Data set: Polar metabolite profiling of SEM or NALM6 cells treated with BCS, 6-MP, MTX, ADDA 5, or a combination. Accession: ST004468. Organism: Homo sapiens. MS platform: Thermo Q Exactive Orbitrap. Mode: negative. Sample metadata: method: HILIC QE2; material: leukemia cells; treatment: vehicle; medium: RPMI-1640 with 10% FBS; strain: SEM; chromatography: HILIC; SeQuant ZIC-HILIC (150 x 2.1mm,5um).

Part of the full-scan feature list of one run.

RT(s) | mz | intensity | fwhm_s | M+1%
1125 | 983.676 | 6.2e5 | 19 | -
1125 | 614.803 | 6.1e5 | 23 | -
1125 | 91.639 | 5.1e5 | 25 | -
1125 | 683.442 | 4.7e5 | 21 | -
1125 | 402.884 | 4.7e5 | 23 | -
1125 | 825.229 | 4.4e5 | 22 | -
1125 | 845.228 | 4.0e5 | 22 | 93
1125 | 468.855 | 3.3e5 | 25 | -
1125 | 588.836 | 3.2e5 | 21 | -
1125 | 394.852 | 2.8e5 | 25 | -
1125 | 103.414 | 2.4e5 | 9 | -
1125 | 726.779 | 2.3e5 | 9 | -
1125 | 408.883 | 2.2e5 | 5 | -
1125 | 481.887 | 2.2e5 | 19 | -
1125 | 222.916 | 2.1e5 | 6 | -
1125 | 243.979 | 2.0e5 | 22 | -
1126 | 314.900 | 3.1e6 | 25 | 6
1126 | 401.370 | 1.9e6 | 23 | 7
1126 | 402.872 | 1.4e6 | 29 | -
1126 | 666.282 | 7.2e5 | 22 | -
1126 | 454.351 | 3.0e5 | 17 | 54
1126 | 145.985 | 3.5e6 | 36 | -
1126 | 771.746 | 2.8e6 | 23 | -
1126 | 791.742 | 2.4e6 | 23 | -
1126 | 295.907 | 2.2e6 | 28 | -
1126 | 230.936 | 1.7e6 | 29 | -
1126 | 269.958 | 1.6e6 | 30 | -
1126 | 164.965 | 1.4e6 | 35 | -
1126 | 482.871 | 9.9e5 | 23 | 14
1126 | 950.690 | 8.3e5 | 25 | -
1126 | 295.405 | 8.0e5 | 23 | -
1126 | 732.094 | 6.1e5 | 19 | -
1126 | 522.863 | 5.0e5 | 24 | -
1126 | 498.819 | 3.3e5 | 22 | -
1126 | 228.838 | 3.1e5 | 10 | -
1126 | 895.371 | 2.9e5 | 6 | -
1126 | 966.014 | 2.0e5 | 6 | -
1126 | 135.058 | 1.9e5 | 425 | -
1127 | 270.942 | 2.5e6 | 28 | -
1127 | 376.907 | 1.8e6 | 26 | -
1127 | 696.773 | 2.6e5 | 23 | -
1127 | 190.956 | 7.0e5 | 33 | -
1127 | 270.929 | 6.4e5 | 29 | -
1127 | 362.891 | 5.8e5 | 27 | -
1127 | 248.895 | 4.7e5 | 22 | -
1127 | 898.209 | 3.8e5 | 26 | 60
1127 | 440.829 | 2.1e5 | 23 | -
1127 | 335.398 | 2.1e5 | 9 | -
1129 | 229.935 | 2.8e6 | 31 | -
1129 | 336.900 | 1.5e6 | 29 | -
1129 | 163.965 | 1.5e6 | 33 | -
1129 | 82.975 | 1.2e6 | 14 | -
1129 | 480.853 | 1.1e6 | 24 | -
1129 | 162.954 | 8.5e5 | 17 | -
1129 | 739.261 | 6.2e5 | 23 | -
1129 | 190.944 | 5.8e5 | 32 | -
1129 | 383.889 | 3.4e5 | 16 | -
1129 | 162.971 | 3.3e5 | 20 | -
1129 | 294.890 | 3.0e5 | 29 | -
1129 | 375.923 | 2.9e5 | 25 | -
1129 | 334.880 | 2.5e5 | 13 | -
1129 | 225.969 | 2.3e5 | 16 | -
1130 | 203.987 | 1.1e6 | 35 | -
1130 | 185.977 | 4.3e5 | 33 | -
1130 | 789.741 | 2.4e5 | 7 | -
1132 | 140.979 | 2.6e6 | 41 | -
1132 | 80.012 | 1.5e6 | 35 | -
1132 | 162.954 | 7.2e5 | 15 | -
1132 | 188.930 | 3.2e5 | 22 | -
1132 | 620.814 | 2.0e5 | 20 | -
1133 | 96.988 | 2.1e6 | 38 | -
1135 | 162.907 | 3.6e5 | 13 | -
1135 | 188.931 | 2.3e5 | 9 | -
1135 | 188.933 | 2.2e5 | 7 | -
1135 | 792.744 | 2.1e5 | 7 | -
1135 | 944.026 | 2.1e5 | 10 | -
1136 | 122.974 | 2.6e5 | 15 | -
1136 | 966.015 | 2.0e5 | 12 | -
1138 | 127.005 | 2.0e5 | 22 | -
1142 | 895.372 | 2.6e5 | 19 | -
1151 | 693.765 | 2.2e5 | 9 | 26
1151 | 94.981 | 2.0e6 | 55 | -
1151 | 726.751 | 2.7e5 | 9 | -
1151 | 673.769 | 2.6e5 | 9 | 13
1151 | 779.734 | 2.4e5 | 9 | -
1151 | 832.714 | 2.2e5 | 7 | -
1151 | 746.747 | 2.2e5 | 9 | 28
1151 | 620.786 | 2.0e5 | 7 | 20
1151 | 640.782 | 2.0e5 | 9 | -
1152 | 408.855 | 4.9e5 | 9 | 12
1152 | 355.873 | 4.0e5 | 9 | 11
1152 | 840.705 | 3.8e5 | 9 | -
1152 | 734.737 | 3.1e5 | 9 | 24
1152 | 946.670 | 2.3e5 | 9 | -
1154 | 628.773 | 4.3e5 | 8 | 15
1154 | 375.869 | 3.4e5 | 9 | 12
1154 | 562.800 | 2.5e5 | 10 | 6
1154 | 416.842 | 1.4e6 | 11 | 7
1154 | 456.835 | 7.2e5 | 11 | 5
1154 | 522.806 | 4.5e5 | 10 | 6
1154 | 284.898 | 2.2e5 | 12 | -
1155 | 310.878 | 1.8e6 | 12 | 3
1155 | 350.870 | 1.3e6 | 12 | 3
1155 | 856.678 | 2.3e5 | 8 | -
1155 | 750.713 | 2.1e5 | 6 | -
1157 | 244.906 | 2.8e6 | 15 | 3
1157 | 644.747 | 2.8e5 | 8 | 15
1157 | 472.809 | 4.3e5 | 9 | -
1157 | 538.780 | 3.2e5 | 9 | 6
1157 | 424.829 | 2.5e5 | 7 | 21
1157 | 578.774 | 2.2e5 | 8 | 5
1158 | 204.914 | 3.6e6 | 18 | -
1158 | 178.935 | 2.2e6 | 18 | 1
1158 | 432.816 | 8.2e5 | 10 | 8
1158 | 206.912 | 2.4e5 | 20 | -
1158 | 660.720 | 2.3e5 | 6 | 18
1160 | 554.755 | 2.4e5 | 9 | 6
1160 | 326.852 | 1.2e6 | 14 | -
1160 | 366.844 | 8.5e5 | 11 | 3
1160 | 488.782 | 3.6e5 | 11 | 5
1161 | 570.729 | 2.3e5 | 11 | -
1161 | 140.941 | 2.0e5 | 24 | -
1163 | 382.818 | 6.4e5 | 16 | 4
1163 | 448.790 | 6.0e5 | 12 | -
1165 | 138.943 | 2.8e6 | 27 | 1
1165 | 182.932 | 7.4e5 | 26 | 3
1165 | 504.756 | 2.9e5 | 15 | 6
1165 | 262.878 | 2.6e5 | 18 | -
1166 | 260.880 | 1.9e6 | 19 | -
1168 | 194.909 | 5.1e5 | 23 | -
1169 | 276.854 | 1.4e6 | 28 | 3
1169 | 480.738 | 4.6e5 | 34 | -
1169 | 602.677 | 2.1e5 | 34 | -
1171 | 95.986 | 1.3e6 | 31 | -
1171 | 139.977 | 9.7e5 | 32 | -
1171 | 198.906 | 8.3e5 | 26 | -
1171 | 118.959 | 3.9e5 | 32 | -
1172 | 72.970 | 1.5e6 | 32 | -
1172 | 154.917 | 1.0e6 | 25 | -
1172 | 536.704 | 2.1e5 | 30 | 6
1174 | 236.862 | 3.3e6 | 23 | -
1174 | 160.951 | 1.9e6 | 34 | -
1174 | 358.800 | 9.6e5 | 29 | 3
1174 | 292.828 | 7.0e5 | 23 | 3
1174 | 414.766 | 4.8e5 | 28 | -
1175 | 374.774 | 4.2e5 | 23 | -
1176 | 360.798 | 2.7e5 | 28 | -
1177 | 238.860 | 6.9e5 | 23 | 3
1178 | 496.712 | 3.4e5 | 25 | 7
